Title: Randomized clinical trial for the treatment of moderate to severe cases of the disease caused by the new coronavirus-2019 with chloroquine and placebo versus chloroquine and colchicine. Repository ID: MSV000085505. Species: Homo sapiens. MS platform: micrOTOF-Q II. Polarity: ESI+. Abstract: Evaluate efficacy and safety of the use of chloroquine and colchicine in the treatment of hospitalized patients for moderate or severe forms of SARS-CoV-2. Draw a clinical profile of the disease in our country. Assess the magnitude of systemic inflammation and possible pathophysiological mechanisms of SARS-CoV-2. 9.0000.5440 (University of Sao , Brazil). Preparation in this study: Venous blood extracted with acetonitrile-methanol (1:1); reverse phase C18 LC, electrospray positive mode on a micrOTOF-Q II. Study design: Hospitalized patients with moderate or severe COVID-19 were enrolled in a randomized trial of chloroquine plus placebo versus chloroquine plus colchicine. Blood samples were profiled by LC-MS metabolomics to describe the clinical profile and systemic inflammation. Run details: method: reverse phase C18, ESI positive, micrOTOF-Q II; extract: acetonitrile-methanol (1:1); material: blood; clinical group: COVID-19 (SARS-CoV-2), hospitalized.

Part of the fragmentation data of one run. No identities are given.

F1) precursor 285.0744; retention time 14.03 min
over 33%: [285.078]
up to 8%: [98.993, 103.901, 105.035, 113.012, 115.060, 119.080, 125.009, 131.065, 143.050, 155.031, 163.001, 168.010, 222.934, 257.085, 258.094, 270.334]

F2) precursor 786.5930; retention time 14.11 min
over 33%: [786.587]
up to 8%: [104.103, 129.107, 259.875, 334.919, 359.082, 399.161, 422.333, 503.332, 523.753, 546.322, 569.072, 596.943, 624.907, 673.261, 693.942, 725.794, 777.471]

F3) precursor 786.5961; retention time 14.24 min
over 33%: [786.588]
8 to 33%: [124.995]
up to 8%: [184.086, 269.194, 313.135, 315.134, 318.104, 335.208, 344.151, 365.309, 455.961, 499.874, 518.104, 556.772, 558.873, 561.377, 752.362, 782.317]

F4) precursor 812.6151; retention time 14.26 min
over 33%: [812.617]
8 to 33%: [104.100, 125.004, 184.064, 367.092, 408.958, 428.868, 460.799, 506.347, 508.887, 526.865, 539.894, 557.974, 559.542, 570.508, 580.156, 628.551, 647.167]

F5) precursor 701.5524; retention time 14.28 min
over 33%: [701.548]
8 to 33%: [124.997, 184.077]
up to 8%: [102.077, 104.117, 309.912, 313.039, 368.005, 391.093, 460.898, 469.284, 528.254, 552.014, 554.696, 565.768, 606.570, 637.065, 683.552]

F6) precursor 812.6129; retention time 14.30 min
over 33%: [98.976, 125.009, 272.194, 314.992, 345.982, 351.889, 420.944, 445.157, 449.915, 452.270, 508.876, 544.707, 580.293, 601.090, 751.010, 763.460, 783.382, 804.735]

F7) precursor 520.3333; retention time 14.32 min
over 33%: [124.995, 520.330]
8 to 33%: [97.092, 98.978, 184.063, 286.852, 287.979, 337.253, 397.872, 400.883, 413.774, 451.154, 476.949, 479.120, 494.891, 502.333]
up to 8%: [364.844, 469.319]

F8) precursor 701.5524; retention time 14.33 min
over 33%: [701.547]
8 to 33%: [124.994, 184.080]
up to 8%: [104.109, 162.004, 317.111, 334.841, 337.259, 375.117, 422.970, 441.000, 583.173, 608.332, 611.947, 623.677, 624.481, 636.748, 699.012]

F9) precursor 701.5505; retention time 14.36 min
over 33%: [701.547]
8 to 33%: [124.998, 184.069]
up to 8%: [98.978, 104.098, 125.994, 262.256, 308.855, 371.035, 432.794, 456.173, 460.175, 543.866, 560.335, 565.610, 605.529, 622.793, 683.553]

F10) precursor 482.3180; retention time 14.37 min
over 33%: [482.316]
8 to 33%: [104.105, 125.007, 324.914, 331.900, 464.334, 465.311]
up to 8%: [98.982, 273.765, 296.980, 301.110, 302.015, 302.232, 332.793, 357.170, 361.025, 364.051, 448.981]

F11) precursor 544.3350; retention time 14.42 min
over 33%: [125.000, 544.335]
8 to 33%: [103.027, 104.096, 184.079, 302.022, 346.878, 404.895, 430.294, 483.253, 485.228, 542.339]
up to 8%: [287.067, 357.856, 412.282, 413.282, 433.756, 484.263]

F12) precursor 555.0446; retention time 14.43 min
over 33%: [125.011, 277.034, 324.046, 396.034]
8 to 33%: [111.018, 112.019, 124.023, 279.031, 281.021, 293.032, 293.961, 296.081, 326.051, 352.044, 368.050, 398.030, 454.272, 513.079]

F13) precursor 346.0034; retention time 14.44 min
over 33%: [101.955, 109.114, 112.096, 283.988, 302.015, 326.289]
8 to 33%: [264.976, 277.185, 297.008, 303.090, 309.191, 325.719, 327.235, 328.200]

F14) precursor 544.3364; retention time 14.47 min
over 33%: [98.978, 124.998, 413.283, 430.315, 526.320]
8 to 33%: [104.097, 315.263, 316.154, 341.184, 370.031, 403.250, 411.075, 412.066, 412.292, 414.297, 483.260, 503.016, 542.301]

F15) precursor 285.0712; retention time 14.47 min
over 33%: [98.991, 125.014, 144.069, 147.067, 257.078]
8 to 33%: [91.045, 105.016, 106.052, 117.046, 142.961, 194.076, 236.788, 254.969, 255.045, 259.067, 268.280, 283.210]
up to 8%: [247.088]

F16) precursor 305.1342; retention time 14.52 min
over 33%: [107.034, 109.037, 112.990, 115.081, 137.015, 288.070]
8 to 33%: [136.864]

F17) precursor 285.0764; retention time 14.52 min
over 33%: [285.075]
up to 8%: [89.039, 91.048, 92.050, 113.011, 116.039, 116.915, 117.050, 118.055, 119.067, 126.020, 127.010, 165.069, 179.064, 256.064, 257.072, 258.079, 258.254]

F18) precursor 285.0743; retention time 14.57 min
over 33%: [285.077]
8 to 33%: [117.050]
up to 8%: [91.043, 104.056, 119.068, 125.013, 146.055, 152.038, 154.032, 193.074, 194.052, 208.808, 241.056, 257.085, 268.241]

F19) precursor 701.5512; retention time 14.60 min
over 33%: [701.549]
8 to 33%: [124.996]
up to 8%: [184.073, 293.956, 297.836, 309.150, 310.847, 319.799, 346.023, 377.149, 408.393, 431.279, 439.274, 514.139, 527.145, 572.241, 585.633, 683.527]

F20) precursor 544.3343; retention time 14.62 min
over 33%: [483.240, 544.336]
8 to 33%: [104.102, 526.319, 542.320]
up to 8%: [121.097, 124.994, 184.069, 412.283, 414.299, 417.082, 443.953, 453.940, 463.976, 475.061, 484.244, 485.250, 512.329]

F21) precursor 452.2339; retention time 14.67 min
over 33%: [452.234]
8 to 33%: [104.108, 124.996, 313.271]
up to 8%: [78.872, 105.105, 114.004, 184.078, 226.173, 288.141, 300.997, 314.265, 318.211, 344.310, 344.976, 434.369, 450.015, 450.399]

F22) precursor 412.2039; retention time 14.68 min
over 33%: [412.202]
8 to 33%: [91.043, 104.107, 276.906, 319.221, 339.253, 366.018, 391.903]
up to 8%: [366.219]

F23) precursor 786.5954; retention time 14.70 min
over 33%: [786.589]
8 to 33%: [104.098, 124.992, 184.064]
up to 8%: [98.978, 105.101, 112.081, 125.884, 427.880, 434.961, 448.336, 523.117, 542.308, 596.100, 674.172, 693.026, 700.215, 782.201]

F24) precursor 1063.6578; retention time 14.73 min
over 33%: [104.103, 520.329, 544.343, 545.327, 1063.649]
8 to 33%: [120.075, 376.930, 483.251, 493.840, 502.310, 521.321, 522.347, 527.344, 593.333, 952.627]
up to 8%: [366.214, 608.293, 702.530]

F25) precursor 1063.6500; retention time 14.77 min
over 33%: [104.103, 502.327, 520.341]
8 to 33%: [215.066, 275.087, 301.123, 318.246, 454.189, 483.256, 507.313, 521.349, 541.215, 638.281, 701.537, 771.706, 915.333, 952.322, 1037.599]

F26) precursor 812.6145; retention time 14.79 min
over 33%: [812.614]
8 to 33%: [93.064, 104.100, 121.133, 286.342, 373.093, 427.882, 468.780, 523.068, 528.188, 566.388, 566.819, 577.216, 674.066, 680.991, 725.530, 741.409, 785.309]

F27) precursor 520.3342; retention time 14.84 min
over 33%: [104.102, 520.334]
8 to 33%: [124.994, 502.320]
up to 8%: [98.979, 105.104, 133.101, 184.081, 314.871, 324.967, 337.278, 340.847, 366.795, 384.999, 397.109, 436.119, 498.804, 503.328]

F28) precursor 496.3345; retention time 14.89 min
over 33%: [125.001, 389.913, 398.208, 412.917, 453.125, 477.824]
8 to 33%: [279.904, 289.916, 297.983, 335.040, 336.910, 357.851, 372.092, 376.066, 377.834, 411.036, 432.055, 454.876]

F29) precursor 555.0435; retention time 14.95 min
over 33%: [324.052, 368.038, 396.040]
8 to 33%: [97.003, 100.016, 126.012, 262.104, 265.022, 277.039, 278.037, 325.042, 352.040, 397.046, 413.763, 415.875, 508.211, 533.843, 537.957]

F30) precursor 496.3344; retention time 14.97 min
over 33%: [124.996, 496.332]
8 to 33%: [98.978, 104.102, 184.072, 478.320]
up to 8%: [86.089, 313.280, 479.330]

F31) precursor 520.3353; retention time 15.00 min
over 33%: [459.250, 520.329]
8 to 33%: [104.096, 313.261, 460.232, 502.300, 518.315]
up to 8%: [291.282, 336.231, 342.020, 355.123, 390.810, 430.970, 438.104, 469.076, 478.825, 496.141, 503.333]

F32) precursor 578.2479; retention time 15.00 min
over 33%: [104.106, 285.069, 322.012]
8 to 33%: [286.087, 291.860, 299.012, 302.897, 355.935, 374.040, 420.921, 423.186, 437.924, 445.103, 488.921, 494.855, 516.932, 557.171, 562.202]

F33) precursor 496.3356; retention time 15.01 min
over 33%: [124.999, 496.329]
8 to 33%: [98.978, 104.104, 184.076, 313.266, 478.328]
up to 8%: [86.088, 87.097, 97.098, 106.110, 107.958, 222.117, 271.036, 366.986, 441.809, 475.727, 493.391]

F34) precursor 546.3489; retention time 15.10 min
over 33%: [124.994, 184.079, 414.291, 546.350]
8 to 33%: [282.916, 282.979, 284.976, 310.983, 365.879, 377.835, 415.409, 427.261, 433.304, 483.875, 500.089, 510.212, 511.181, 522.945]

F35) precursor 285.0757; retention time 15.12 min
over 33%: [285.072]
up to 8%: [90.943, 91.047, 93.068, 105.024, 116.011, 117.156, 118.075, 119.064, 128.027, 150.015, 150.993, 165.071, 257.065, 259.080, 263.734, 269.042, 283.257]

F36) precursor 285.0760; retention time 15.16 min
over 33%: [285.075]
up to 8%: [91.049, 98.987, 100.992, 105.040, 116.039, 117.050, 118.059, 119.082, 125.019, 132.041, 141.036, 193.083, 206.069, 251.107, 252.912, 257.085, 269.073]

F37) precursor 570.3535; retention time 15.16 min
over 33%: [104.098, 570.349]
8 to 33%: [113.024, 274.216, 341.227, 419.832, 423.875, 430.869, 434.878, 452.254, 470.256, 505.921, 509.266, 531.702, 552.348, 553.356, 568.224]
up to 8%: [375.743]

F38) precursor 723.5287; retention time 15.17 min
over 33%: [723.533]
8 to 33%: [146.979, 369.194, 404.834, 664.447, 720.533]
up to 8%: [262.871, 279.037, 359.893, 365.984, 414.920, 442.933, 529.411, 542.744, 592.338, 610.785, 627.378, 659.703]

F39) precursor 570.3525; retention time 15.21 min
over 33%: [104.104, 570.346]
8 to 33%: [124.993, 288.925, 300.978, 355.113, 382.943, 456.710, 470.269, 485.869, 492.185, 493.265, 506.511, 521.866, 533.890, 541.976, 552.312, 554.349]

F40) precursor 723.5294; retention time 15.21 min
over 33%: [723.538]
8 to 33%: [162.947, 292.289, 298.781, 384.904, 408.004, 425.203, 427.816, 451.889, 482.980, 569.797, 608.208, 611.861, 663.245, 664.163, 664.455, 665.467, 707.139]

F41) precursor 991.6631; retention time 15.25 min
over 33%: [104.102, 496.335, 497.334, 991.656]
8 to 33%: [478.339, 479.327, 498.329]
up to 8%: [105.102, 283.266, 313.276, 358.169, 459.238, 480.320, 496.767, 500.362, 511.351, 518.311, 599.441]

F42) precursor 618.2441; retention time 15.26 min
over 33%: [518.312, 618.239]
8 to 33%: [104.107, 519.322]
up to 8%: [105.108, 268.039, 299.025, 313.288, 404.319, 457.220, 459.253, 496.339, 503.935, 514.866, 518.482, 520.314, 573.948, 582.297]

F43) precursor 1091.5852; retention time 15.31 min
over 33%: [496.335]
8 to 33%: [104.103, 478.325, 497.338, 518.326, 1091.582]
up to 8%: [105.103, 498.333, 991.668, 992.668, 1055.556, 1056.558]

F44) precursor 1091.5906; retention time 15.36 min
over 33%: [104.104, 496.336]
8 to 33%: [478.327, 497.337, 1091.595]
up to 8%: [459.233, 460.233, 498.344, 518.326, 519.335, 534.281, 991.652, 992.680, 1055.585]

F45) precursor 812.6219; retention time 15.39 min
over 33%: [103.053, 184.059, 263.249, 268.005, 298.141, 309.832, 459.227, 488.056, 496.317, 503.290, 531.877, 606.001, 613.448, 677.093, 714.314, 720.233, 760.999, 795.624]

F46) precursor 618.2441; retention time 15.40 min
over 33%: [618.244]
8 to 33%: [518.325, 519.320, 598.229, 616.236]
up to 8%: [102.083, 104.108, 115.961, 282.006, 291.101, 356.965, 390.852, 459.243, 466.193, 469.480, 478.319, 513.896, 582.218]

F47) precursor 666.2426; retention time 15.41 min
over 33%: [104.104, 550.253, 552.249, 553.252]
8 to 33%: [271.830, 301.046, 327.072, 345.991, 478.329, 518.314, 550.403, 551.239, 554.250, 570.263, 591.275, 650.226, 664.442, 666.242]

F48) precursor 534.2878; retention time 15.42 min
over 33%: [104.106, 475.221, 534.289]
8 to 33%: [258.030, 304.911, 321.878, 337.866, 370.050, 376.915, 391.261, 396.889, 408.730, 454.305, 468.720, 476.216, 486.989, 487.211, 495.802]

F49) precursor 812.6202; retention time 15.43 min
over 33%: [812.608]
8 to 33%: [124.993, 184.071, 185.073, 282.004, 292.163, 339.284, 460.256, 475.860, 496.359, 499.805, 518.297, 523.366, 612.202, 622.366, 708.292, 749.758, 759.912]

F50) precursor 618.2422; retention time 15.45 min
over 33%: [518.312, 618.241]
8 to 33%: [104.102, 107.081, 305.965, 306.904, 337.038, 347.002, 361.232, 365.954, 373.777, 459.234, 460.269, 519.344, 552.883, 573.258, 573.930, 600.236]

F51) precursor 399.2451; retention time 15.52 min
over 33%: [108.913, 126.985, 277.046, 285.036, 299.147, 299.968, 301.689, 307.092, 332.909, 342.265, 350.894, 353.889, 358.880, 364.975, 376.872, 380.312, 382.202, 397.307]

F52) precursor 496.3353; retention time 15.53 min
over 33%: [104.102, 496.332]
8 to 33%: [478.320]
up to 8%: [98.978, 105.116, 124.996, 184.076, 313.265, 419.258, 479.324]

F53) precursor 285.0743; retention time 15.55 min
over 33%: [285.075]
8 to 33%: [257.072]
up to 8%: [73.083, 91.050, 95.079, 104.046, 116.042, 117.067, 118.060, 122.991, 131.053, 133.083, 165.062, 183.029, 216.844, 256.040, 259.067, 280.036]

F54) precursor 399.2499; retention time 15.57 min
over 33%: [101.065, 115.961, 124.997, 128.852, 131.153, 299.146, 302.030, 302.134, 317.242, 321.888, 341.395, 352.865, 378.799]
8 to 33%: [99.080, 314.729, 340.376, 397.098]

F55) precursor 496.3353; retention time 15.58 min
over 33%: [496.332]
8 to 33%: [98.979, 104.102, 478.321]
up to 8%: [105.105, 125.003, 127.005, 185.068, 310.838, 313.259, 316.836, 322.822, 377.076, 407.151, 433.864, 442.753, 479.326, 480.314]

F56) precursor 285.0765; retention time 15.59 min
over 33%: [285.075]
up to 8%: [91.046, 95.863, 96.008, 114.005, 116.044, 117.059, 119.072, 120.071, 125.010, 126.002, 132.002, 143.926, 193.104, 255.068, 258.078, 259.896, 268.036]

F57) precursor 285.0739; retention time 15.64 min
over 33%: [285.075]
up to 8%: [91.047, 99.001, 105.963, 116.949, 118.054, 119.061, 122.996, 125.027, 127.021, 155.038, 167.009, 244.043, 250.035, 257.076, 258.085, 259.079, 271.053]

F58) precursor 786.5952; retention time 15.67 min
over 33%: [786.589]
8 to 33%: [124.995]
up to 8%: [95.078, 98.976, 104.103, 105.105, 184.090, 317.872, 350.256, 366.296, 520.405, 524.365, 571.936, 623.102, 676.664, 693.298, 770.685, 782.334]

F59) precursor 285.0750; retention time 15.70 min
over 33%: [285.075]
up to 8%: [103.919, 104.037, 117.053, 145.046, 145.949, 154.032, 172.038, 179.067, 240.091, 257.086, 257.261, 259.082, 260.151, 282.915]

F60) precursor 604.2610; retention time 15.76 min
over 33%: [104.092, 307.003, 322.001, 323.004, 367.897, 450.268, 508.963, 542.798, 544.346]
8 to 33%: [103.030, 268.012, 285.151, 306.925, 322.928, 336.832, 386.946, 501.740, 531.257]

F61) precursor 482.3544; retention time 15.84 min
over 33%: [104.102, 482.355]
8 to 33%: [124.995]
up to 8%: [95.076, 98.982, 105.032, 105.105, 107.080, 299.286, 339.290, 345.199, 346.861, 374.095, 422.265, 423.399, 444.743, 464.316, 480.330]

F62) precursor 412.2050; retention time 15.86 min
over 33%: [90.901, 104.106, 124.998, 149.026, 272.967, 292.073, 302.818, 330.882, 357.268, 366.891, 368.039, 371.151, 394.033, 394.191, 407.104]
8 to 33%: [294.881, 334.043, 372.437]

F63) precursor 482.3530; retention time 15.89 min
over 33%: [482.352]
8 to 33%: [104.102, 105.105, 124.992, 480.330]
up to 8%: [98.980, 106.109, 107.039, 112.945, 306.935, 318.107, 318.883, 349.147, 383.333, 389.341, 434.312, 436.353, 480.499]

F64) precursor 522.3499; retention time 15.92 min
over 33%: [522.347]
8 to 33%: [104.102, 504.337]
up to 8%: [105.114, 109.095, 124.996, 505.327, 519.484, 520.537]

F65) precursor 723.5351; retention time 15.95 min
over 33%: [723.527]
8 to 33%: [281.124, 291.272, 299.934, 301.137, 312.204, 350.901, 382.145, 407.855, 488.922, 540.409, 581.188, 594.940, 617.798, 658.704, 665.660, 720.506, 721.553]

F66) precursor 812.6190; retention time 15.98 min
over 33%: [124.996, 812.609]
8 to 33%: [104.106, 105.107, 184.077, 340.174, 425.869, 431.851, 462.109, 522.363, 527.025, 535.418, 544.568, 724.690, 793.539]
up to 8%: [442.998, 581.490, 723.558]

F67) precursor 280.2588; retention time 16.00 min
over 33%: [109.097, 119.063, 121.026, 139.164, 172.171]
8 to 33%: [58.894, 96.131]

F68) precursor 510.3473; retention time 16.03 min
over 33%: [510.348]
8 to 33%: [104.100, 124.999, 307.126, 328.119, 479.197, 492.339, 501.120]
up to 8%: [224.868, 298.134, 327.279, 391.157, 412.297, 413.264, 429.878, 445.849, 476.918, 508.581]

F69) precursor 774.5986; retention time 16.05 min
over 33%: [774.598]
8 to 33%: [71.036, 305.166, 322.919, 388.187, 397.830, 510.771, 516.416, 552.892, 640.778, 672.719, 693.859, 704.214, 747.994, 756.517]
up to 8%: [623.022, 635.506, 683.524]

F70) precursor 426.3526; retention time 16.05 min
over 33%: [367.281, 426.349]
8 to 33%: [66.968, 230.808, 265.248, 328.956, 330.148, 361.848, 368.294, 415.142, 420.123, 420.234]
up to 8%: [194.097, 313.027, 319.279, 361.023, 369.908, 424.011]

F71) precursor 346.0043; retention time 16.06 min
over 33%: [111.084, 112.093, 114.971, 133.081, 142.158, 327.182]
8 to 33%: [257.951, 301.274, 302.005, 303.926, 304.795, 326.858]

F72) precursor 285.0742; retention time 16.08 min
over 33%: [285.078]
8 to 33%: [118.062, 257.078]
up to 8%: [91.047, 104.099, 111.994, 112.109, 116.041, 117.056, 119.940, 120.070, 132.963, 143.093, 153.027, 192.070, 193.087, 239.054, 269.037]

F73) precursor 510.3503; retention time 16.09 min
over 33%: [510.344]
8 to 33%: [104.100, 124.988, 256.063, 260.081, 306.145, 333.257, 406.096, 411.053]
up to 8%: [166.022, 308.022, 323.956, 327.278, 334.900, 368.299, 381.849, 437.947, 473.189]

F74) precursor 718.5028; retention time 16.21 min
over 33%: [718.493]
8 to 33%: [184.077, 307.277]
up to 8%: [104.110, 270.144, 342.765, 350.998, 375.293, 402.852, 407.786, 425.956, 465.336, 491.276, 528.040, 672.851, 685.378, 692.984, 701.438]
